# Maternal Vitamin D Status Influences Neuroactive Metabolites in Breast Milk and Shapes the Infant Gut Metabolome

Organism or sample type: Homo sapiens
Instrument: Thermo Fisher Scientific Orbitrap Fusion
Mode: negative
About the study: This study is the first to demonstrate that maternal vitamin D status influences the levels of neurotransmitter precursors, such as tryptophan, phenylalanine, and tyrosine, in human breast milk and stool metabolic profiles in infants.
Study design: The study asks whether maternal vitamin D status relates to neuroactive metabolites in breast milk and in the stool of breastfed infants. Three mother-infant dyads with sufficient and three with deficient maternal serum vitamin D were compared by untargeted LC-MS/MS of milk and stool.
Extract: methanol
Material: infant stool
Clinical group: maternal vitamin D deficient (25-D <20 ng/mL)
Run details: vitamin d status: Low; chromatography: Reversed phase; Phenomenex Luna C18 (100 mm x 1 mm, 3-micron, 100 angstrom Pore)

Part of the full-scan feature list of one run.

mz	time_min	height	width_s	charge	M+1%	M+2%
102.9487	8.48	1.7e4	20	-	-	-
207.9312	8.48	1.1e5	14	-	-	-
121.0294	8.48	4.0e4	6	-	-	-
103.0400	8.48	2.1e4	17	-	-	-
112.9855	8.49	4.4e4	4	-	-	-
117.0192	8.52	6.1e4	3	-	-	-
144.9918	8.52	1.9e4	46	-	-	-
129.0557	8.53	8.6e4	6	-	-	-
144.0666	8.54	6.0e4	5	-	-	-
121.0294	8.56	4.1e4	3	-	-	-
117.9286	8.56	4.1e4	3	-	-	-
117.0192	8.57	5.3e4	3	-	-	-
336.8585	8.59	2.5e4	116	-	-	-
131.0713	8.59	1.8e4	6	-	-	-
145.9307	8.59	9.9e4	6	-	-	-
129.0557	8.60	8.9e4	11	-	-	-
145.0506	8.60	3.7e4	2	1	7	-
123.9464	8.60	2.1e4	43	-	-	-
117.9286	8.61	4.2e4	4	-	-	-
181.0367	8.62	7.0e4	5	-	-	-
117.0192	8.62	4.8e4	3	-	-	-
145.0506	8.63	3.6e4	8	-	-	-
188.9128	8.65	2.3e4	90	-	-	-
207.9311	8.66	1.1e5	6	1	3	-
162.9824	8.66	4.0e4	110	-	-	-
114.9340	8.66	1.9e4	27	-	-	-
144.0666	8.67	5.7e4	7	-	-	-
117.9286	8.67	4.4e4	2	-	-	-
307.8558	8.68	8.4e4	354	-	-	-
498.7840	8.69	2.7e4	113	1	10	-
144.0666	8.70	5.6e4	3	-	-	-
112.9855	8.70	4.4e4	11	-	-	-
121.0294	8.71	4.0e4	5	-	-	-
115.0400	8.71	2.7e4	47	-	-	-
103.0400	8.71	2.0e4	15	-	-	-
102.9487	8.72	1.7e4	19	-	-	-
144.0666	8.76	6.0e4	4	-	-	-
207.9312	8.76	1.1e5	18	-	-	-
145.9308	8.76	1.0e5	9	-	-	-
202.0852	8.80	2.0e4	5	-	-	-
117.0192	8.81	5.2e4	2	-	-	-
117.9286	8.81	4.0e4	8	-	-	-
129.0557	8.83	8.8e4	7	-	-	-
121.0294	8.84	4.1e4	5	-	-	-
145.0506	8.85	4.0e4	7	-	-	-
121.0294	8.87	4.4e4	4	-	-	-
129.0557	8.89	8.9e4	2	-	-	-
117.0192	8.89	5.7e4	5	-	-	-
145.0506	8.91	3.3e4	6	1	10	-
174.9561	8.93	4.9e4	249	-	-	-
112.9855	8.93	4.2e4	4	-	-	-
117.9286	8.93	3.9e4	4	-	-	-
145.9308	8.95	9.4e4	6	-	-	-
121.0294	8.95	3.5e4	2	-	-	-
117.0192	8.95	4.8e4	3	-	-	-
202.0715	8.96	1.8e4	6	-	-	-
129.0557	8.98	8.9e4	11	-	-	-
144.0666	8.98	5.7e4	5	-	-	-
117.0192	8.98	5.5e4	3	-	-	-
121.0294	8.99	3.8e4	2	-	-	-
115.0400	8.99	2.3e4	8	-	-	-
123.0087	8.99	1.7e4	50	-	-	-
245.1143	9.01	2.5e4	34	-	-	-
117.9286	9.06	4.1e4	15	-	-	-
145.0506	9.06	4.0e4	2	-	-	-
145.9308	9.08	1.0e5	9	-	-	-
112.9855	9.08	4.3e4	3	-	-	-
202.0845	9.08	1.8e4	11	-	-	-
121.0294	9.10	4.1e4	6	-	-	-
145.0506	9.10	3.3e4	2	-	-	-
202.0845	9.12	1.8e4	14	-	-	-
129.0557	9.13	8.1e4	3	-	-	-
146.9386	9.14	7.7e4	58	-	-	-
114.9340	9.14	1.8e4	19	-	-	-
144.0666	9.15	6.4e4	9	-	-	-
117.0192	9.15	5.5e4	12	-	-	-
121.0294	9.15	3.8e4	3	-	-	-
131.0349	9.15	1.9e4	12	-	-	-
103.0400	9.17	2.1e4	19	-	-	-
112.9855	9.18	4.4e4	7	-	-	-
145.0506	9.18	3.2e4	3	-	-	-
129.0557	9.19	9.0e4	6	-	-	-
202.0709	9.19	1.8e4	2	-	-	-
131.0713	9.22	1.8e4	46	-	-	-
144.9918	9.23	1.8e4	45	-	-	-
117.9286	9.24	3.8e4	2	-	-	-
118.9925	9.24	2.0e4	372	-	-	-
117.0192	9.25	5.1e4	4	-	-	-
144.0666	9.27	5.8e4	3	-	-	-
115.0400	9.27	2.3e4	12	-	-	-
121.0294	9.28	4.1e4	8	-	-	-
145.9308	9.29	1.0e5	19	-	-	-
129.0557	9.29	8.3e4	5	-	-	-
117.0192	9.29	4.8e4	2	-	-	-
145.0506	9.31	4.0e4	7	-	-	-
115.0400	9.31	2.3e4	11	-	-	-
117.0556	9.31	1.7e4	26	-	-	-
117.0192	9.32	4.9e4	2	-	-	-
202.0713	9.32	2.2e4	7	-	-	-
100.0039	9.32	1.8e4	75	-	-	-
